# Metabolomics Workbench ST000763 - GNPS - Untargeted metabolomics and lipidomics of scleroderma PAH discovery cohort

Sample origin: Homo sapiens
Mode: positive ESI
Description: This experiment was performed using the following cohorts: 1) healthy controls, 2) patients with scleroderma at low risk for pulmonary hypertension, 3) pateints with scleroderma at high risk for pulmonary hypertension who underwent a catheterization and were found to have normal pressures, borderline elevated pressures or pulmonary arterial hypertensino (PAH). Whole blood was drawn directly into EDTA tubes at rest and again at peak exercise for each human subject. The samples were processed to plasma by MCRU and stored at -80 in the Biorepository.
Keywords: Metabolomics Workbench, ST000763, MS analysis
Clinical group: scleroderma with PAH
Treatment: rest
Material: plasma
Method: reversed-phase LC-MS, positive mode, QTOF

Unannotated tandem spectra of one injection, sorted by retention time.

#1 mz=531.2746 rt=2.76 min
531.2737	100
119.0857	54
397.2011	12
133.0648	11
263.1281	10
411.1787	8
307.1166	6
235.1482	3
243.1015	2
135.0813	1
117.0704	1
261.1102	1
237.1644	1

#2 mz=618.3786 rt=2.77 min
618.3777	100
88.1132	45
531.2723	4
337.2343	1
339.2476	1
338.2430	1
340.2508	1
119.0869	1

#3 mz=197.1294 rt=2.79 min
197.1271	100
155.0807	40
113.0362	37
152.9270	10
155.1151	6
137.9015	6
141.0922	5
154.9784	4
76.9262	3
113.0563	3
95.0617	2
155.0434	2
155.1102	2
137.1096	2
114.9529	2
113.0725	1
68.0174	1
57.0712	1
169.1031	1
139.1125	1
113.9586	1

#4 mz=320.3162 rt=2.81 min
303.2903	100
107.0714	58
320.3134	34
89.0612	22
237.1722	12
102.1291	7
200.0585	5
57.0738	4
158.9982	4
84.0810	3
237.1278	3
236.1111	3
303.2419	3
98.9746	3
260.1242	3
140.0004	2
115.0781	2

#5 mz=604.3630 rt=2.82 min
604.3622	100
74.0978	14
531.2756	11
323.2776	7
324.2780	6
184.0710	4
119.0862	3
559.3282	2
587.4348	2
559.2837	1
263.1251	1
133.0644	1
543.3646	1
88.1141	1
307.1203	1
147.1145	1
305.2717	1
541.3809	1
519.3925	1
559.2568	1
411.1664	1
397.2034	1

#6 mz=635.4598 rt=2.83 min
635.4596	100
355.2152	11
553.2547	3
59.0627	2
337.2021	1
434.1469	1
532.2827	1
603.4009	1
617.4465	1
373.2311	1

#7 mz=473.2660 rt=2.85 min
473.2658	100
59.0624	15
306.1975	7
295.1911	6
305.1903	4
413.3309	4
390.2058	3
331.1701	2
413.2735	2
145.0980	2
174.1031	1

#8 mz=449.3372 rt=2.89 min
59.0625	100
403.3592	37
238.9600	28
431.3449	21
431.3547	9
431.3644	9
147.0791	8
431.4060	5

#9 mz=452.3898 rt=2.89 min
452.3905	100
239.1459	63
435.3744	37
133.0847	26
435.3263	24
417.3729	20
434.3641	19
89.0585	16
435.1591	15
392.2386	11
365.2016	11
88.1157	10
435.3991	9
399.3300	8
417.3210	6
417.3441	6
343.3198	5
88.1098	5
102.1309	4
177.1164	4
160.1193	4
59.0626	3

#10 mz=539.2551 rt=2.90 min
539.2546	100
159.0799	29
483.1964	11
522.4196	10
175.0155	9
231.0768	8
131.0835	5
504.4068	4
107.0492	3
253.1199	3
521.4187	3
133.0660	2
145.0645	1
185.0684	1
115.0525	1
117.0721	1
184.0741	1
129.0717	1
131.0549	1
389.1643	1
317.2032	1
522.4560	1

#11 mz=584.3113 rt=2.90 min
584.3152	100
539.2549	77
159.0796	19
483.1944	16
175.0144	8
231.0809	6
549.4468	5
567.4724	4
497.2743	4
253.1306	2
567.4387	2
147.0853	2

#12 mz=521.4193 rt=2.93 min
521.4205	100
503.4112	20
504.4139	19
468.3792	9
349.3127	8
485.4059	5
391.3583	4
467.3820	4
235.1666	3
330.2449	3
467.3907	3
223.1658	2
377.3318	2
457.4160	2
135.1137	2
263.2335	2
245.2305	2
155.1040	2
504.3118	2
223.1817	2
486.3997	2
485.4261	2

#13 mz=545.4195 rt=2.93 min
435.1693	100
545.4156	62
229.0021	31
183.0422	14
379.1060	11
165.0312	3
321.2414	2

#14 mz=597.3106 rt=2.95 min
455.1346	100
579.4965	46
562.4839	43
544.4708	26
281.2460	24
317.2664	21
561.4790	21
403.2084	18
562.5046	17
537.3016	17
537.2706	15
263.2376	15
579.4426	13
404.3510	10
537.2144	10
219.1773	8
580.5105	7
579.5200	7
59.0625	7
526.4591	6
595.5645	6
580.4799	6

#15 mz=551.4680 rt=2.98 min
551.4705	100
533.4556	79
515.4439	38
534.2718	36
534.2996	23
497.4362	12
251.2008	10
534.2850	8
479.4235	8
119.0834	6
417.3745	5
403.3728	5
491.2943	4
491.3318	4
120.0965	4
119.0911	2
399.3660	2

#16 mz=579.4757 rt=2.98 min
579.4825	100
561.4885	33
534.2780	15
59.0629	9
119.0855	6
171.1036	5
533.2931	5
561.4565	5
543.4671	5
534.3043	3
279.2316	3
544.4698	2
519.3138	2
153.1335	2
464.3841	2
449.3638	2
391.3907	2
266.1297	2
120.0857	2
135.1153	1
133.0674	1
303.2217	1

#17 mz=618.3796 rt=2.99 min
618.3763	100
88.1133	41
531.2701	3
573.3168	2
435.1686	1
161.1311	1
337.2336	1
119.0860	1
263.1278	1
573.3411	1

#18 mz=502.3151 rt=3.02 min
502.3163	100
88.1133	29
323.2172	15
351.1989	14
133.0661	12
173.1347	11
370.3776	9
183.1160	7
351.1804	7
359.1962	4
59.0630	2
446.1725	2
159.1141	1

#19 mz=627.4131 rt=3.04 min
219.1733	100
627.4051	57
434.3762	29
610.4081	16
433.3546	12
567.3469	5
167.0699	5
610.3741	4
203.1412	3
97.0805	2

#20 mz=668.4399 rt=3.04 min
668.4367	100
59.0621	12
583.3540	9
569.3961	5
608.2460	4
507.2593	3
88.1108	2
119.0846	1

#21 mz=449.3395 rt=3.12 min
367.2800	100
449.3370	47
389.2579	28
59.0620	27
104.9914	9
243.0199	5
315.2241	5
366.2193	4
366.1674	3
329.2448	2

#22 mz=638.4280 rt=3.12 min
638.4280	100
59.0628	14
582.2571	5
621.3162	5
603.4792	4
593.3536	4
526.1648	3
621.2811	3
357.2051	2
593.3779	1
419.2453	1
621.3508	1
620.2771	1
581.2520	1
575.3878	1
553.2667	1
225.1734	1
585.4681	1
582.2263	1
620.2925	1

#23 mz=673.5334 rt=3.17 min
329.2433	100
673.5368	66
367.2822	19
389.2630	5
613.4995	3

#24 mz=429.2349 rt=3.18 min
177.0515	100
411.2863	91
376.3683	58
165.0892	58
309.2571	53
248.0801	24

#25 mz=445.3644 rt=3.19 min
445.3644	100
325.2312	23
324.2287	9
311.2150	7
385.2538	7
323.2223	6
427.3515	5
385.2992	5
427.3214	4
428.3081	4
362.1894	4
165.0877	3
385.2212	3
427.3690	3
59.0626	2
428.3607	2
385.2356	2
100.1145	2
351.3037	2
350.3124	2
309.2013	1
324.1941	1

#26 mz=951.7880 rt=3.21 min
667.5178	100
951.7880	30
607.4953	15
891.7621	10
323.2322	4
891.5886	3
309.2072	3
383.2578	2

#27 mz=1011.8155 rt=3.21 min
667.5145	100
1011.8130	86
951.7162	18
727.5350	13
653.5086	4
951.7648	3
309.2089	3
951.6408	3
383.2435	3
635.5101	3
727.4304	2
907.6314	2
401.2569	2
620.4977	2
607.5018	2

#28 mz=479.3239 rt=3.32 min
88.1131	100
479.3237	33
89.1162	23
59.0630	13

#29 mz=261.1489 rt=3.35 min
98.9754	100
261.1460	46
99.9801	39
201.0736	29
160.0399	25
178.0645	19
201.0608	19
140.0002	19
158.9962	14
200.0572	10
159.0306	8
141.0375	5
141.0019	5
244.1629	4
177.0776	3

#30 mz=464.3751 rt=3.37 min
464.3704	100
74.0982	50
429.0898	10
446.3676	8
381.2207	5
447.1081	4
431.1017	3
88.1126	3
429.3145	2
223.0624	2
341.0226	2
428.3500	2
149.0243	2
381.1986	2
207.0342	2
366.4095	2
446.1277	1
84.0800	1
343.0197	1
178.0886	1
